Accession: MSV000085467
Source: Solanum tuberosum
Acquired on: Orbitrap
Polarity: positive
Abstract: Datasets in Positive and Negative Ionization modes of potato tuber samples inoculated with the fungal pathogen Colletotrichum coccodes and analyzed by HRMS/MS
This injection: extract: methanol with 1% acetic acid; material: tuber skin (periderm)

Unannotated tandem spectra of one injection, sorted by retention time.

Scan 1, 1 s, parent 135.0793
56.038(1)
68.038(2)
81.045(1)
83.025(4)
84.032(14)
93.045(100)
94.053(81)
95.061(2)
107.050(1)
109.040(1)
135.079(63)

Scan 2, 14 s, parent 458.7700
116.891(3)
122.925(100)
206.886(45)
207.014(1)
212.852(2)
222.988(6)
223.023(1)
290.847(14)

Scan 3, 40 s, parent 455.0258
76.045(1)
89.039(2)
91.962(2)
97.029(1)
113.128(1)
117.034(4)
121.029(2)
135.044(14)
145.029(14)
163.039(100)
164.042(9)
234.968(12)
252.979(28)
275.972(2)
276.977(7)
302.994(6)
312.979(3)
326.994(3)
330.988(7)
354.991(2)
363.015(3)
391.007(3)
409.021(26)

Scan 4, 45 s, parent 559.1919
118.065(5)
121.065(3)
130.065(2)
132.080(2)
144.080(6)
146.060(33)
159.092(3)
188.070(100)
205.097(38)
211.006(3)
234.987(4)
280.900(2)
337.036(4)
355.047(14)
459.302(2)
552.259(2)

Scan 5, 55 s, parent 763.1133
135.044(10)
142.001(3)
144.882(3)
145.028(9)
163.039(100)
164.042(7)
234.968(15)
244.737(3)
252.979(34)
275.971(4)
276.975(7)
302.994(9)
319.082(5)
326.994(6)
330.989(10)
336.980(5)
337.090(6)
345.005(4)
363.016(8)
373.001(4)
377.979(5)
378.988(15)
391.009(9)
409.021(30)
427.031(5)
491.852(3)
571.055(17)
745.099(8)

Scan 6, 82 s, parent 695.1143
98.976(3)
100.077(4)
112.113(5)
116.986(1)
123.044(17)
143.001(3)
158.996(3)
161.012(4)
165.055(17)
177.008(4)
179.022(1)
185.012(2)
201.007(2)
203.023(2)
219.018(6)
221.033(1)
221.130(4)
222.113(100)
236.127(1)
237.028(1)
293.186(19)
293.217(2)
377.017(9)
395.030(5)
457.234(3)
485.040(2)
531.316(2)
649.108(12)

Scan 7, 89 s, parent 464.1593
103.055(11)
131.049(100)
163.076(45)

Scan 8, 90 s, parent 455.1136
84.961(25)
91.963(9)
119.050(9)
145.029(12)
156.882(5)
177.055(36)
235.999(18)
237.009(12)
251.024(6)
254.010(7)
255.019(7)
264.055(5)
267.041(12)
279.019(9)
282.066(8)
285.054(6)
294.112(19)
300.075(10)
335.046(21)
343.085(4)
350.070(12)
353.057(14)
368.081(37)
386.091(41)
396.073(20)
414.087(82)
432.097(100)
437.184(8)

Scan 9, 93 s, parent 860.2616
81.034(1)
91.055(3)
109.029(1)
119.050(15)
124.040(11)
147.044(17)
157.040(2)
175.039(46)
207.065(100)
351.108(1)
369.120(4)

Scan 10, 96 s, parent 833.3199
59.892(3)
60.090(3)
65.015(4)
124.038(3)
142.044(3)
185.042(4)
189.052(100)
190.060(7)
203.067(4)
207.063(4)
302.803(4)
352.114(6)
363.992(4)
429.151(6)
444.174(12)
502.352(4)
606.231(6)
671.266(17)
833.318(83)

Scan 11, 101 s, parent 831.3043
70.883(5)
177.054(7)
189.052(21)
205.047(24)
225.963(6)
367.094(7)
427.137(7)
442.160(12)
513.412(6)
604.210(11)
619.283(6)
669.248(30)
831.301(100)

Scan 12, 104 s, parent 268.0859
148.146(5)
171.033(7)
189.044(17)
209.049(7)
224.055(5)
227.059(52)
245.070(100)
263.080(86)

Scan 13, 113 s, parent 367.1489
58.066(2)
67.055(1)
69.071(2)
81.034(4)
81.070(1)
82.037(1)
95.050(2)
100.112(100)
101.116(34)
120.081(4)
126.128(4)
127.131(2)
151.111(2)
188.070(2)
322.293(2)
367.149(25)

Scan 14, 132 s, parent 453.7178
55.935(6)
98.097(13)
144.958(19)
149.961(5)
161.961(9)
162.969(20)
175.977(8)
176.984(5)
185.961(6)
186.969(4)
187.977(4)
199.977(12)
200.983(6)
201.993(5)
211.977(4)
215.971(5)
217.988(9)
223.976(5)
235.998(6)
271.998(5)
275.993(4)
287.993(9)
290.007(5)
302.008(5)
314.008(4)
398.343(100)
398.395(5)
399.346(44)

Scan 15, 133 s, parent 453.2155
90.948(7)
98.097(10)
144.959(18)
161.962(10)
162.970(16)
187.976(7)
199.977(12)
217.988(7)
241.988(7)
286.015(6)
292.862(7)
360.763(7)
380.689(7)
398.341(100)
399.346(19)

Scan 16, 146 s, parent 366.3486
55.959(3)
57.143(3)
90.686(4)
93.835(4)
100.113(100)
126.128(6)
138.392(4)
239.638(5)

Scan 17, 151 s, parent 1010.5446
95.032(2)
103.054(22)
131.049(100)
162.127(30)
163.075(31)
215.781(2)
221.230(2)
521.839(3)
754.030(2)
763.429(2)
832.442(3)
846.448(3)
848.472(7)
940.401(2)
953.947(2)
1010.543(46)

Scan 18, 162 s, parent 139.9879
56.966(6)
57.936(6)
70.943(2)
74.097(100)
94.066(1)
98.985(2)
114.089(15)
116.972(25)

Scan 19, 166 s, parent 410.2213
53.930(3)
132.121(4)
217.075(5)
229.075(45)
247.085(42)
276.086(4)
333.174(16)
351.184(27)
369.195(69)
387.206(100)

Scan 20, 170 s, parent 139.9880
56.966(5)
57.936(5)
74.097(100)
82.063(1)
88.953(1)
94.066(1)
98.061(1)
98.985(3)
112.040(1)
114.089(14)
116.972(26)
129.979(1)

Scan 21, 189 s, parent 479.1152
100.006(3)
113.135(3)
127.934(3)
131.001(3)
225.042(4)
341.105(23)
367.122(6)
397.133(28)
408.496(4)
433.110(10)
479.115(100)

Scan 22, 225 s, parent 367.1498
94.882(2)
100.112(3)
315.233(2)
331.173(3)
343.881(5)
367.149(100)

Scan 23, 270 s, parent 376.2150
56.966(6)
139.120(2)
146.996(3)
288.968(2)
294.319(2)
317.177(23)
335.153(4)
335.188(100)
353.199(36)

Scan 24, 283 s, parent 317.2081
56.966(4)
57.071(11)
71.086(11)
81.070(4)
84.960(10)
85.102(7)
86.097(4)
95.086(5)
104.108(6)
116.103(3)
162.907(3)
184.076(5)
196.907(6)
214.917(10)
226.918(6)
240.098(4)
256.026(7)
270.907(8)
274.035(5)
314.031(6)
317.209(100)

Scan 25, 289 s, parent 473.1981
154.942(8)
172.953(34)
190.963(19)
204.182(3)
210.968(7)
228.979(20)
246.988(5)
319.195(8)
337.205(19)
455.186(8)
473.198(100)

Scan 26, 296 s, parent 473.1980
50.930(2)
51.973(2)
54.891(2)
136.932(3)
154.942(7)
172.952(30)
176.081(3)
182.058(3)
190.963(17)
201.097(3)
210.968(10)
228.979(25)
319.195(8)
337.204(19)
455.186(17)
473.198(100)

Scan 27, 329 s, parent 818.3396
57.034(33)
91.970(4)
131.034(100)
135.081(8)
173.096(19)
180.784(2)
219.103(4)
265.107(30)
498.153(2)
577.243(14)
818.336(15)

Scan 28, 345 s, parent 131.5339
57.936(2)
62.930(1)
78.999(3)
86.097(3)
88.005(88)
97.010(100)
100.015(3)
106.015(9)
111.020(5)
115.964(24)
116.972(9)

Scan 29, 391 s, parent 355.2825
99.936(4)
103.076(4)
204.890(5)
218.869(9)
305.865(5)
308.900(25)
326.912(6)
331.916(10)
355.282(100)

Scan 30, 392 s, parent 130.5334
72.082(1)
72.938(3)
74.097(1)
77.999(4)
84.045(5)
84.081(1)
87.005(100)
90.948(1)
96.010(22)
99.014(1)
100.076(1)
113.964(28)

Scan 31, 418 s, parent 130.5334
57.071(2)
59.061(3)
70.066(1)
72.082(5)
72.938(2)
74.097(2)
77.999(3)
84.045(3)
84.081(1)
85.077(2)
86.061(1)
87.005(100)
89.940(1)
90.948(2)
93.005(1)
96.010(19)
99.014(1)
100.076(1)
107.951(3)
108.959(2)
110.020(2)
113.964(22)
121.966(1)

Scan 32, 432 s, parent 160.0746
69.885(3)
79.055(4)
84.002(3)
92.037(10)
93.045(15)
98.060(7)
115.129(3)
119.048(16)
119.060(4)
120.056(93)
125.060(10)
133.064(15)
137.058(5)
138.066(100)
142.086(26)
145.052(4)
160.075(80)

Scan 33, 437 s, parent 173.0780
91.030(10)
118.032(5)
132.056(18)
150.066(6)
173.079(100)

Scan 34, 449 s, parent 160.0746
65.027(7)
81.034(4)
92.037(8)
93.045(9)
100.076(5)
119.048(18)
120.056(100)
125.060(8)
133.063(24)
136.975(4)
138.066(80)
142.087(16)
151.038(5)
160.075(74)

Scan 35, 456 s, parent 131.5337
57.936(2)
62.930(10)
79.000(2)
85.077(2)
86.097(2)
88.005(75)
89.941(1)
91.030(6)
97.010(100)
100.015(2)
106.015(10)
107.951(3)
111.021(2)
115.964(24)
116.972(9)
121.966(9)

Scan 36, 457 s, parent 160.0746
66.035(3)
78.956(2)
90.946(3)
92.038(9)
93.045(22)
93.051(4)
118.040(6)
119.049(16)
119.060(4)
120.056(100)
125.060(4)
133.064(24)
133.073(4)
137.059(4)
138.066(76)
142.086(4)
160.075(65)

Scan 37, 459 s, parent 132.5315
52.019(3)
62.930(6)
64.928(3)
65.027(17)
68.014(3)
86.097(3)
88.005(5)
88.022(3)
89.003(78)
91.030(13)
91.939(9)
92.038(21)
93.045(7)
97.010(12)
98.008(100)
100.014(3)
101.012(3)
105.045(7)
106.053(9)
107.013(9)
107.048(7)
109.949(10)
115.964(3)
117.960(23)
118.040(3)
118.968(8)
121.966(5)
123.965(5)

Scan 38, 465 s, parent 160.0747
57.003(3)
66.035(5)
78.022(4)
92.037(10)
93.046(18)
98.060(4)
118.040(6)
119.048(20)
119.061(5)
119.134(3)
120.056(100)
133.064(28)
137.058(3)
138.067(60)
142.086(7)
145.051(5)
160.075(69)

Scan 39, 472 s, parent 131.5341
57.936(2)
62.930(8)
73.029(1)
78.999(3)
85.077(2)
86.097(2)
88.005(64)
89.941(1)
91.030(18)
97.010(100)
100.015(2)
106.016(12)
107.951(2)
111.021(4)
115.965(20)
116.973(8)
121.967(6)

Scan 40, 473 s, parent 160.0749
66.035(4)
67.038(2)
78.035(3)
78.882(1)
92.038(9)
92.050(2)
93.046(15)
98.061(3)
118.041(7)
119.049(23)
119.061(5)
120.056(90)
124.076(2)
125.060(5)
132.057(3)
133.064(33)
136.051(2)
137.059(8)
138.067(100)
142.087(9)
145.051(6)
160.075(84)

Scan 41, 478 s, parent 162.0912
80.038(100)
81.046(8)
82.053(5)
93.046(3)
94.049(3)
120.056(28)
121.064(66)
122.068(12)
123.079(4)
135.093(3)
139.075(4)
162.088(22)

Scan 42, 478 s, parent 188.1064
62.930(6)
64.928(6)
65.027(12)
79.030(3)
95.061(3)
106.041(11)
106.053(51)
106.066(7)
107.061(18)
120.057(6)
121.967(20)
122.072(6)
123.965(15)
123.974(3)
123.982(25)
138.067(3)
146.060(2)
146.072(4)
146.980(4)
146.998(14)
147.067(36)
147.080(31)
148.087(3)
161.083(7)
165.009(100)
165.078(9)
175.004(7)
188.106(5)

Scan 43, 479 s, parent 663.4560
57.071(34)
103.130(2)
147.117(5)
197.142(2)
251.047(8)
293.872(2)
323.660(2)
327.079(65)
351.258(2)
383.142(56)
439.204(64)
495.267(100)
551.330(29)
591.048(2)
607.393(47)
663.456(60)

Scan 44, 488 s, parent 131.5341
57.071(1)
62.930(13)
64.019(1)
73.029(1)
79.000(3)
82.030(1)
85.077(5)
86.097(4)
88.005(75)
89.043(1)
89.941(3)
90.022(1)
91.030(53)
97.010(100)
105.045(2)
106.016(11)
107.951(4)
109.019(1)
111.021(2)
115.965(20)
116.973(8)
121.967(11)

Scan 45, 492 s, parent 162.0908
53.027(2)
79.030(3)
80.038(100)
81.046(8)
82.053(5)
93.045(3)
120.056(28)
121.064(69)
122.067(9)
123.079(4)
135.092(2)
139.073(2)
162.089(21)

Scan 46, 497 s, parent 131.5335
57.935(1)
62.930(18)
64.019(3)
73.029(2)
78.999(2)
82.029(3)
85.076(4)
86.097(3)
88.005(54)
89.940(4)
90.022(2)
91.030(100)
97.010(69)
100.076(2)
105.045(2)
106.015(7)
107.951(4)
111.020(2)
115.964(16)
116.972(8)
121.966(15)

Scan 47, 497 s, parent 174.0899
52.019(2)
65.027(12)
92.037(68)
93.045(1)
94.053(1)
96.032(1)
105.045(1)
106.053(12)
107.048(4)
110.047(1)
111.056(3)
121.064(1)
132.056(4)
132.081(2)
133.063(55)
134.071(2)
147.079(10)
150.066(1)
159.067(1)
159.106(1)
165.008(1)
174.090(100)

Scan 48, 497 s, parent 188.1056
60.907(2)
62.930(3)
64.928(4)
65.027(12)
79.030(3)
105.971(3)
106.040(11)
106.053(58)
107.061(13)
120.056(6)
121.966(19)
122.072(4)
123.965(16)
123.982(34)
146.071(3)
146.998(19)
147.066(49)
147.079(40)
148.074(5)
148.086(4)
161.082(6)
165.008(100)
165.077(8)
173.082(3)
175.004(5)
188.105(5)

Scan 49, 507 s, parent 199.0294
53.940(1)
74.097(5)
77.901(1)
78.998(4)
83.917(1)
84.960(2)
97.008(20)
106.992(19)
113.963(2)
123.965(2)
125.002(100)
148.018(3)
158.003(20)
176.013(29)

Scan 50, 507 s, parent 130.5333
71.930(2)
72.938(3)
77.999(4)
87.005(100)
89.940(2)
90.948(2)
96.010(14)
99.014(1)
107.951(2)
108.958(1)
113.964(26)
125.961(4)

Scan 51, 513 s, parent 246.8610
145.006(5)
180.888(5)
190.063(12)
208.882(8)
219.090(100)
226.894(37)

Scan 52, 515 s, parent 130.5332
71.930(5)
72.938(4)
77.999(5)
84.045(1)
87.004(100)
89.940(3)
90.948(2)
96.010(18)
99.014(1)
107.951(4)
113.964(25)
125.961(8)
